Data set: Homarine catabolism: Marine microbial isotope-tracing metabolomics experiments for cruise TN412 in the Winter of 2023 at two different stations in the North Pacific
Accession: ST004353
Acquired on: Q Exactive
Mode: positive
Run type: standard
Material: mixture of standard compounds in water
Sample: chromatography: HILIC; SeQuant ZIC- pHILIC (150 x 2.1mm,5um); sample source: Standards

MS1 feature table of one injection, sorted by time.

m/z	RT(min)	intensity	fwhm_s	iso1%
132.102	15.02	1.1e5	6	-
109.076	15.02	1.0e5	4	-
150.078	15.02	1.0e5	6	-
173.082	15.02	9.9e4	6	-
96.056	15.02	8.7e4	4	-
76.076	15.02	7.6e4	6	-
233.113	15.02	7.3e4	11	-
126.041	15.02	7.0e4	275	-
234.135	15.02	6.4e4	5	-
135.067	15.02	6.2e4	5	-
91.051	15.02	5.9e4	5	-
88.051	15.02	5.9e4	5	-
115.051	15.02	5.3e4	6	-
159.065	15.02	2.9e4	18	-
256.030	15.03	1.0e5	19	-
329.053	15.03	3.1e4	15	-
329.554	15.03	2.6e4	8	-
297.057	15.05	7.5e4	14	-
635.129	15.05	4.7e4	7	-
307.083	15.06	1.5e5	14	-
274.041	15.06	4.7e4	12	-
91.030	15.06	3.2e4	9	-
318.068	15.06	2.7e4	14	-
60.058	15.10	4.7e4	8	-
105.070	15.10	2.6e4	49	-
94.546	15.11	9.2e4	18	-
99.532	15.11	5.9e4	36	-
245.008	15.13	1.5e5	10	-
346.055	15.13	7.5e4	13	-
284.988	15.13	5.3e4	19	-
221.992	15.13	5.0e4	10	-
83.536	15.13	4.8e4	37	-
307.585	15.13	3.5e4	12	-
247.005	15.13	3.4e4	6	-
304.248	15.13	2.5e4	48	-
203.981	15.14	4.2e4	10	-
328.978	15.14	3.7e4	17	-
125.020	15.16	6.3e4	76	-
260.987	15.16	3.7e4	21	-
318.976	15.17	2.8e4	10	-
257.921	15.17	2.4e4	22	-
101.028	15.17	2.4e4	12	-
244.024	15.21	2.0e5	16	-
95.050	15.21	1.4e5	8	-
260.001	15.21	4.9e4	12	-
164.136	15.21	2.6e4	82	-
221.008	15.22	1.5e5	16	17
224.979	15.22	1.0e5	18	-
242.977	15.22	7.7e4	18	28
241.943	15.22	4.3e4	14	-
246.021	15.22	4.1e4	9	-
311.065	15.22	3.8e4	29	-
165.064	15.22	2.5e4	28	-
364.945	15.22	2.5e4	10	-
258.955	15.24	6.2e4	17	-
276.965	15.24	5.0e4	13	-
77.039	15.24	4.4e4	16	-
384.935	15.24	3.7e4	11	-
353.280	15.24	2.7e4	32	-
348.967	15.25	5.6e4	19	-
283.051	15.25	4.5e4	28	-
187.000	15.25	2.8e4	33	-
218.975	15.27	8.7e4	17	-
60.058	15.27	4.4e4	8	-
245.025	15.27	3.7e4	11	-
299.981	15.27	3.4e4	17	-
284.004	15.28	5.7e4	19	-
201.963	15.28	3.2e4	14	-
91.030	15.28	3.2e4	12	-
139.123	15.28	2.6e4	57	-
140.082	15.30	2.5e5	4	-
122.072	15.30	2.1e5	4	-
101.071	15.30	2.1e5	4	-
126.066	15.30	1.7e5	4	-
123.067	15.30	1.5e5	4	-
136.087	15.30	1.4e5	5	-
138.066	15.30	1.2e5	4	-
117.066	15.30	1.2e5	4	-
152.082	15.30	1.0e5	6	-
125.082	15.30	1.0e5	17	-
149.082	15.30	9.9e4	5	-
114.067	15.30	9.3e4	4	-
128.082	15.30	8.8e4	4	-
166.098	15.30	8.3e4	5	-
108.056	15.30	7.5e4	4	-
163.098	15.30	7.5e4	5	-
124.051	15.30	7.3e4	5	-
102.067	15.30	7.3e4	4	-
194.104	15.30	6.5e4	8	-
109.076	15.30	6.2e4	7	-
143.082	15.30	5.9e4	6	-
100.051	15.30	5.1e4	6	-
112.051	15.30	5.1e4	12	-
150.078	15.30	4.8e4	9	-
132.102	15.30	4.3e4	5	-
135.067	15.30	3.8e4	8	-
148.087	15.30	3.2e4	6	-
117.103	15.30	3.0e4	7	-
116.082	15.30	3.0e4	4	-
195.123	15.30	2.9e4	20	-
